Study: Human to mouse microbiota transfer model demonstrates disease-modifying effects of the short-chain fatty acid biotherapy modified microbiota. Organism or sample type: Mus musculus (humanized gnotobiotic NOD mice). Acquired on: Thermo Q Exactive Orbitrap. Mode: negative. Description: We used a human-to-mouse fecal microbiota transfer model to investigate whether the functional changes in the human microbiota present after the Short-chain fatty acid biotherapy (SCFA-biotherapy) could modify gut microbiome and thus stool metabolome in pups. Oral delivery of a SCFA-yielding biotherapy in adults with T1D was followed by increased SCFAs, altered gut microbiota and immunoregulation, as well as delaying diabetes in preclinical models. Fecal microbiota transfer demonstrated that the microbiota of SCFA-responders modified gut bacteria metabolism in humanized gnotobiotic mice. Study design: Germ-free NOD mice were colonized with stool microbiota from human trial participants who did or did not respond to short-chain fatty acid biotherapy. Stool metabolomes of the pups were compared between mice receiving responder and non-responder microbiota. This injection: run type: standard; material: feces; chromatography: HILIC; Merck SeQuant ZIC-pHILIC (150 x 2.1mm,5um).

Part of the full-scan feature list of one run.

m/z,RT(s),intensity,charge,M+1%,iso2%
185.083,122,9.2e4,-,-,-
184.063,122,8.7e4,-,-,-
111.020,122,8.2e4,-,-,-
138.031,122,7.1e4,-,-,-
136.863,122,6.9e4,-,-,-
113.036,122,6.9e4,-,-,-
210.079,122,6.8e4,-,-,-
178.815,122,6.6e4,-,-,-
143.083,122,5.4e4,-,-,-
278.880,122,4.7e4,-,-,-
165.041,122,4.6e4,-,-,-
215.093,122,4.4e4,-,-,-
180.041,122,4.3e4,-,-,-
112.040,122,4.3e4,-,-,-
176.817,122,3.9e4,-,-,-
213.077,122,3.8e4,-,-,-
165.906,122,3.5e4,-,-,-
185.046,122,3.5e4,-,-,-
114.020,122,3.0e4,-,-,-
115.051,122,3.0e4,-,-,-
224.093,122,2.9e4,-,-,-
96.009,122,2.9e4,-,-,-
145.052,142,6.4e4,-,-,-
120.057,142,5.6e4,-,-,-
121.052,142,4.4e4,-,-,-
132.057,143,1.2e5,-,-,-
130.041,143,4.3e4,-,-,-
133.052,143,3.8e4,-,-,-
147.067,143,3.1e4,-,-,-
90.971,151,1.3e5,-,-,-
288.886,155,2.9e4,-,-,-
121.052,157,8.4e4,-,-,-
92.025,164,5.2e4,-,-,-
138.067,164,4.1e4,-,-,-
667.062,180,5.7e4,-,-,-
91.030,181,1.3e5,-,-,-
132.057,181,1.2e5,-,-,-
136.051,181,1.2e5,-,-,-
163.062,181,1.1e5,-,-,-
145.052,181,1.1e5,-,-,-
148.052,181,8.8e4,-,-,-
120.057,181,8.1e4,-,-,-
150.067,181,7.9e4,-,-,-
121.052,181,7.7e4,-,-,-
97.041,181,7.1e4,-,-,-
122.036,181,7.0e4,-,-,-
133.052,181,6.8e4,-,-,-
131.036,181,6.6e4,-,-,-
110.036,181,6.6e4,-,-,-
134.036,181,5.7e4,-,-,-
138.067,181,5.6e4,-,-,-
105.046,181,5.2e4,-,-,-
108.020,181,5.1e4,-,-,-
147.067,181,5.1e4,-,-,-
177.078,181,5.0e4,-,-,-
118.041,181,4.6e4,-,-,-
189.078,181,4.5e4,-,-,-
186.078,181,4.4e4,-,-,-
175.062,181,4.4e4,-,-,-
107.025,181,4.3e4,-,-,-
149.047,181,4.0e4,-,-,-
162.067,181,3.7e4,-,-,-
198.078,181,3.5e4,-,-,-
144.056,181,3.0e4,-,-,-
173.083,181,2.9e4,-,-,-
90.971,182,1.2e5,-,-,-
666.059,183,1.2e5,-,-,-
736.136,184,4.2e4,1,59,-
441.203,186,4.7e4,-,-,-
459.326,192,4.9e4,1,39,-
212.835,192,3.7e4,-,-,-
327.181,193,4.1e4,-,-,-
163.062,194,1.1e5,-,-,-
148.052,194,1.0e5,-,-,-
124.051,194,9.0e4,-,-,-
122.036,194,8.8e4,-,-,-
150.067,194,8.1e4,-,-,-
421.226,194,7.6e4,-,-,-
133.052,194,7.2e4,-,-,-
134.036,194,7.1e4,-,-,-
441.252,194,6.2e4,-,-,-
121.041,194,5.0e4,-,-,-
321.209,194,3.7e4,-,-,-
172.958,194,3.4e4,-,-,-
100.040,194,3.3e4,-,-,-
107.044,194,2.8e4,-,-,-
337.205,195,1.0e5,-,-,-
485.279,195,3.8e4,-,-,-
398.229,196,3.6e4,-,-,-
385.117,197,4.6e4,-,-,-
425.257,197,3.6e4,-,-,-
348.883,198,3.7e4,-,-,-
187.097,198,7.8e4,-,-,-
354.203,198,7.5e4,-,-,-
381.231,198,5.7e4,-,-,-
297.280,198,4.8e4,-,-,-
307.158,198,4.3e4,-,-,-
310.177,200,9.9e4,-,-,-
410.825,200,2.9e4,-,-,-
251.148,201,7.7e4,-,-,-
